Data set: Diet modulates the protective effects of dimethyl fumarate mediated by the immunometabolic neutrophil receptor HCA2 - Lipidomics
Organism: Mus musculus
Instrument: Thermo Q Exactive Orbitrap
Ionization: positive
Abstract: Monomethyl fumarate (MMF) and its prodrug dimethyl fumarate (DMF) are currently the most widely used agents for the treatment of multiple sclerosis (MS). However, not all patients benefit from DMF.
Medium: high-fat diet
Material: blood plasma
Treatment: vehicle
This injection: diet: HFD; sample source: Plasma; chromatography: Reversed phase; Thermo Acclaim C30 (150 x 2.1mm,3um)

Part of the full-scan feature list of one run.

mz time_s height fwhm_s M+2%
796.837 182 3.0e6 32 -
712.201 182 2.9e6 28 -
1081.632 182 2.7e6 13 -
1091.694 182 2.5e6 44 -
800.503 182 2.5e6 29 -
733.963 182 2.4e6 11 -
827.194 182 2.1e6 30 -
869.559 182 2.0e6 15 -
1026.655 182 2.0e6 20 -
864.540 182 2.0e6 13 -
690.439 182 1.8e6 19 -
805.503 182 1.6e6 13 -
847.544 182 1.5e6 13 -
878.878 182 1.4e6 22 -
827.865 182 1.3e6 22 -
935.595 182 1.3e6 16 -
535.296 182 1.3e6 23 -
426.355 184 6.0e6 11 -
820.179 184 1.7e6 26 -
1295.805 184 1.6e6 18 -
835.187 184 1.6e6 31 -
945.269 184 1.6e6 19 -
1299.326 184 1.3e6 16 -
864.874 184 1.3e6 28 -
1029.622 187 6.4e6 15 -
841.198 187 5.3e6 27 -
825.854 187 4.8e6 28 -
1522.988 187 3.9e6 11 -
1003.149 187 3.8e6 37 -
1275.323 187 2.6e6 11 -
849.866 187 2.6e6 18 -
1019.126 187 2.2e6 11 -
850.532 187 1.8e6 21 -
313.271 187 1.6e6 18 -
855.204 190 6.3e6 29 -
840.529 190 5.6e6 25 -
796.503 190 4.4e6 15 -
811.177 190 4.3e6 28 -
1513.007 190 3.2e6 11 -
944.595 190 3.0e6 31 -
